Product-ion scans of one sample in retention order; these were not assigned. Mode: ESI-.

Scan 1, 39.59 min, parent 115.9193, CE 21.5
70.7113:1 99.9243:11 115.9193:100

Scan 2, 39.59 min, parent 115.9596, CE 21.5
99.9243:100 115.9618:6

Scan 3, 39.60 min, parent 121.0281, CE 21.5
70.9574:6 74.0053:5 89.0971:7 92.0931:6 121.0282:100

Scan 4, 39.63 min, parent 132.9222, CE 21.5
100.9321:7 115.9193:100 116.9195:4 132.9222:21

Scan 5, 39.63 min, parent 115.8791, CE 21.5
71.0329:7 71.0369:5 99.9243:100 115.8776:6

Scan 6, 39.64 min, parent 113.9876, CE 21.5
68.9942:100 69.9976:76 70.0664:38 70.0708:30 97.9298:68 113.9876:19

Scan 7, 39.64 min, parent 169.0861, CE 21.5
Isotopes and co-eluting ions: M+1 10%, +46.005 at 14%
71.0485:11 101.1312:6 125.0588:8 125.0958:100 134.8936:9 138.9574:6 169.0860:36

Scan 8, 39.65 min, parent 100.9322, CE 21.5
83.9293:1 100.9321:100

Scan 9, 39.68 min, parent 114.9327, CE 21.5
68.9941:7 97.9301:8 99.9243:74 114.9327:100

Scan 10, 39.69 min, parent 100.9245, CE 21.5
99.9243:37 100.8988:1 100.9245:39 100.9321:100

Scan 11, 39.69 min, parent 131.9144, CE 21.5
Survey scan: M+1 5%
99.9244:13 100.9318:6 115.9193:100

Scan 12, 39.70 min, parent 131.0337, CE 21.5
54.0047:6 71.0323:22 71.0366:16 87.0439:27 98.9375:9 99.9244:53 113.9249:100 131.0336:11

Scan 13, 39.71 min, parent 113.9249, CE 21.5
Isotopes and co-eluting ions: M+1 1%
68.9943:13 69.9976:11 70.0352:11 97.9299:11 104.0470:1 113.9249:100

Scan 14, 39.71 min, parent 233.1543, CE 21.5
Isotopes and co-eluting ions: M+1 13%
71.0326:8 71.0365:7 77.0425:3 116.9188:2 134.8857:3 137.8502:3 188.9406:3 233.1543:100

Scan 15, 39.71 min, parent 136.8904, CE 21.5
93.0330:9 93.0444:4 136.8905:100

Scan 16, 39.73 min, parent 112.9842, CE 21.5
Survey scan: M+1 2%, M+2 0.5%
68.9942:100 70.2358:3 112.9842:10

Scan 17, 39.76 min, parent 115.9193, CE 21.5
70.9257:2 99.9243:11 115.9193:100

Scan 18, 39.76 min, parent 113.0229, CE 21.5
68.9942:100

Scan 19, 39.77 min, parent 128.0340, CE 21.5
71.0290:26 71.0311:26 71.0348:59 71.0381:34 106.9907:17 128.0339:100

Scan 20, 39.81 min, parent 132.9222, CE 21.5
100.9322:8 115.9193:100 116.9194:5 132.9222:22

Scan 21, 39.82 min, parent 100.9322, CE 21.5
99.9243:40 100.8990:1 100.9245:44 100.9321:100 100.9614:1 100.9673:1

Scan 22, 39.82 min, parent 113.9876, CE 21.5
68.9943:100 69.9976:72 97.9298:77 113.9875:20

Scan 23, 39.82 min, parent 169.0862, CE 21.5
57.0698:6 71.0488:12 83.8914:7 125.0959:100 169.0860:27

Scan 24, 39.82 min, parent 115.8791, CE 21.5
70.0687:23 99.9243:100 115.8794:7

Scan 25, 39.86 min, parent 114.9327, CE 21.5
68.9942:6 97.9298:9 99.9243:77 114.9327:100

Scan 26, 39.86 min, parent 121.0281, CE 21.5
71.0323:18 71.0362:11 91.0510:4 94.0283:6 121.0282:100

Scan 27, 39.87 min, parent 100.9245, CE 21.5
65.9939:1 83.9294:1 100.9245:100

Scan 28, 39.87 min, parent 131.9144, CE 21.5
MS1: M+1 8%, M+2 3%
99.9243:15 100.9322:7 115.9193:100

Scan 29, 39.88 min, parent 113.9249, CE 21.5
68.9942:18 69.9976:17 97.9298:12 103.1307:1 113.9248:100

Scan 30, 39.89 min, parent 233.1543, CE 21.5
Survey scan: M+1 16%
64.6404:2 70.3796:13 90.4607:2 102.9683:2 127.7960:2 152.5898:2 188.9417:4 227.5554:2 233.1543:100

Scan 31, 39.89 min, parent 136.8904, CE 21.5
82.9330:2 93.0330:7 93.0442:6 136.8904:100

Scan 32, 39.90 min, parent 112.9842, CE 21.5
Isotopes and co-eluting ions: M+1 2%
68.9942:100 112.9842:9

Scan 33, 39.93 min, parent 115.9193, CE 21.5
70.7093:2 99.9243:11 115.9193:100

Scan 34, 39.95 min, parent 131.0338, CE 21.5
85.0644:10 87.0435:21 99.9244:61 113.9249:100 131.0338:10

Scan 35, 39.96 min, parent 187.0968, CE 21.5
57.9852:4 97.9296:5 98.9378:9 113.9248:16 117.8645:4 125.0957:47 142.9276:5 143.8980:8 158.8931:5 159.8928:6 169.0868:5 187.0968:100

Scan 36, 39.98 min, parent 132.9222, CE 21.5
69.9454:5 100.9321:7 115.9193:100 116.9195:5 132.9222:20

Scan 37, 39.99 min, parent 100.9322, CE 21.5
99.9243:41 100.8978:1 100.9246:45 100.9321:100 100.9630:1

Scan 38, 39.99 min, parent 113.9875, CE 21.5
68.9942:91 69.9976:100 71.0318:20 71.0357:33 81.0420:10 97.9300:84 113.9877:20

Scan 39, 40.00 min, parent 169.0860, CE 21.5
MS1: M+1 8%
96.0154:6 123.0503:7 125.0958:100 134.8932:8 169.0867:34

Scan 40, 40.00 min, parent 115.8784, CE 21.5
71.0335:9 71.0371:5 99.9243:100 115.8764:5

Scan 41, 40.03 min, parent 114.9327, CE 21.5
68.9941:7 97.9298:11 99.9243:77 114.9327:100

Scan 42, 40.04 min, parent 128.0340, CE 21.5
71.0293:21 71.0311:20 71.0352:31 73.9914:10 99.9241:18 128.0338:100

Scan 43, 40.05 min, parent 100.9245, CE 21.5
99.9243:39 100.8977:1 100.9245:45 100.9321:100 100.9629:1

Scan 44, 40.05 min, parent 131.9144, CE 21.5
99.9243:15 100.9318:6 115.9193:100

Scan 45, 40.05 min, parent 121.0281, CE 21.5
57.6006:5 59.5719:5 66.7493:5 70.5755:35 94.0286:8 98.2698:5 121.0282:100

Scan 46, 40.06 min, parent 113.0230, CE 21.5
68.9942:100

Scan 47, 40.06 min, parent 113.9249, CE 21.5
68.9942:16 69.9976:15 97.9299:11 113.9249:100

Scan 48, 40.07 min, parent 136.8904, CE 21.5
93.0331:8 93.0444:4 136.8906:100

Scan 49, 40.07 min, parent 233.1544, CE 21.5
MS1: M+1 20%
71.0311:2 71.0357:9 97.9915:2 188.9415:4 233.1543:100

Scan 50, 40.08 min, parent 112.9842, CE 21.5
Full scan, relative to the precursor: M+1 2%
68.9942:100 112.9842:10

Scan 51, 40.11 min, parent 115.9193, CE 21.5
99.9243:10 115.9193:100

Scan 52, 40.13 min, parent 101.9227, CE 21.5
99.9243:100 101.9227:38

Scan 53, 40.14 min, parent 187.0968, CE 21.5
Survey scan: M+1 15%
71.0306:3 71.0368:12 98.9373:3 99.9241:4 113.9247:13 125.0957:35 142.8971:7 143.8975:4 158.8916:4 187.0968:100

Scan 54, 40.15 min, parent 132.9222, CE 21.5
100.9322:7 115.9193:100 116.9197:5 132.9222:20

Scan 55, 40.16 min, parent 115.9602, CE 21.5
71.0319:5 71.0357:8 99.9243:100 115.9573:6

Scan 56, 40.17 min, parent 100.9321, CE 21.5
66.0885:1 100.9321:100

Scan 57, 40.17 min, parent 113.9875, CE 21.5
68.9942:100 69.9975:86 97.9298:53 100.9145:7 113.9872:13

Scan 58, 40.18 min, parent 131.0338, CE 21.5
71.0318:11 71.0354:16 85.0644:8 87.0438:27 88.0128:6 99.9243:66 112.9376:5 113.9248:100 131.0338:15

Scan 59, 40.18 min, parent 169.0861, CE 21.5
71.0487:9 71.9705:6 125.0957:100 169.0859:34

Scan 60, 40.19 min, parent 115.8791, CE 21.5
71.0345:11 99.9243:100 115.8782:7

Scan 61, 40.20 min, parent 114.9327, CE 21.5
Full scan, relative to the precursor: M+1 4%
68.9942:7 97.9299:10 99.9243:69 114.9327:100

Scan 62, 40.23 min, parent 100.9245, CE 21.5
83.9293:1 100.9246:100

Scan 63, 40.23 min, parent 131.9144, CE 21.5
99.9242:15 100.9322:5 115.9193:100

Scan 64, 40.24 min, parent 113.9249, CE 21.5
68.9942:15 69.9976:16 71.9675:1 97.9298:12 113.9249:100

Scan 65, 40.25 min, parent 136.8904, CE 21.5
64.9048:2 70.0334:22 93.0331:7 93.0446:5 111.8616:2 136.8906:100

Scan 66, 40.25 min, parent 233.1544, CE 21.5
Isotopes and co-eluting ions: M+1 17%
52.7749:2 70.3280:20 79.6474:3 83.0486:3 143.4329:3 188.9424:4 233.1543:100

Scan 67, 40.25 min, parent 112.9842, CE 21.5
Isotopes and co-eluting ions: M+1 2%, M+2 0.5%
68.9942:100 112.9842:9

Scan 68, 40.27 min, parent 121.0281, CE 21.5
50.0011:6 94.0286:7 100.9244:7 121.0282:100

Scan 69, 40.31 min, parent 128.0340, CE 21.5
52.9594:17 81.9970:17 99.9244:24 128.0340:100

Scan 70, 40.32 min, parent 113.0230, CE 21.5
68.9942:100

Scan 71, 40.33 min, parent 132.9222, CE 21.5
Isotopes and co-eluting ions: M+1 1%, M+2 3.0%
100.9322:7 115.9193:100 116.9196:4 132.9222:21

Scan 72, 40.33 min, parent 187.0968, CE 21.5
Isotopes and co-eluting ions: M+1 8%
70.0126:43 97.9302:5 113.9249:18 125.0959:55 158.8929:5 159.8926:8 187.0969:100

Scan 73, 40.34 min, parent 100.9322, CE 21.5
99.9243:41 100.8964:1 100.9245:48 100.9321:100 100.9643:1

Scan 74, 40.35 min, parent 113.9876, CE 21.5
68.9942:90 69.9975:100 71.0336:39 71.0371:16 97.9298:76 113.9874:14

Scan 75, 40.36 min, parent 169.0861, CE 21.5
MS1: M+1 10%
57.0215:7 125.0959:100 134.8938:8 142.8665:6 146.1645:7 169.0858:30

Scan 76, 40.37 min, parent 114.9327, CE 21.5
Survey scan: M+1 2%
68.9942:7 71.0279:3 71.0340:7 71.0373:3 74.9715:3 97.9298:8 99.9244:67 114.9327:100

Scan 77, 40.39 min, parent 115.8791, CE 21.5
99.9243:100 115.8766:5

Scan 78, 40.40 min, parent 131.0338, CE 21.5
65.0423:6 71.0313:13 71.0354:14 85.0645:9 87.0437:25 99.9243:66 113.9249:100 131.0333:16

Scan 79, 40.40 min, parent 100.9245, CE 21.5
99.9243:43 100.9024:1 100.9245:47 100.9321:100 100.9660:1

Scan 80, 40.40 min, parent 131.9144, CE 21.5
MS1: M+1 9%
99.9243:16 100.9321:6 115.9193:100

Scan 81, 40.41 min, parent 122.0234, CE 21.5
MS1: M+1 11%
71.0319:23 71.0358:37 94.0284:29 114.9064:13 122.0237:100

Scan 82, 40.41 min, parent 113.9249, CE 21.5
58.9165:1 68.9942:13 69.9976:12 70.0286:1 71.0326:5 71.0366:3 97.9300:11 113.9249:100

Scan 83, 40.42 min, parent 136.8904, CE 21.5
93.0332:8 93.0443:7 101.9689:2 136.8905:100

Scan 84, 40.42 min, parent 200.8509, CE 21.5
70.0348:42 99.9242:100 156.8938:10

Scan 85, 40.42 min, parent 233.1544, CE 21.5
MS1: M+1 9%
54.7690:2 70.5756:17 102.2946:2 138.4404:3 233.1543:100

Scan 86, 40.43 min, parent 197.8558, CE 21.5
69.6029:59 89.2344:4 89.4663:4 97.2658:8 123.1978:5 194.2201:4 197.8560:100

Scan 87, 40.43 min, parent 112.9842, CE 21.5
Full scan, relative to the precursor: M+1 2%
68.9942:100 112.9842:10

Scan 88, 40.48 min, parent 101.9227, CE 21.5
99.9244:100 101.9226:39

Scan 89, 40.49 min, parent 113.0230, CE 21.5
68.9942:100

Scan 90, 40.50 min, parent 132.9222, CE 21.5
100.9322:6 115.9193:100 116.9194:4 132.9222:21

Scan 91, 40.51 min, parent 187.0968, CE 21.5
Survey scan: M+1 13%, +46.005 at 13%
71.0353:16 71.0387:6 97.9300:6 99.9238:4 113.9250:21 115.9193:4 125.0959:43 143.8973:6 159.8937:6 187.0969:100

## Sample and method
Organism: Solanum lycopersicum
Mass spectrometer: Thermo Q Exactive Plus Orbitrap
Study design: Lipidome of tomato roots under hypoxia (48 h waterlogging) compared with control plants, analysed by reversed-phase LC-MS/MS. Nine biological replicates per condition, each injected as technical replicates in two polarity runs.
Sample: strain: Moneymaker; method: C30 reversed phase, negative mode; extract: isopropanol/chloroform/methanol lipid extraction; treatment: control (no waterlogging); material: roots
Title: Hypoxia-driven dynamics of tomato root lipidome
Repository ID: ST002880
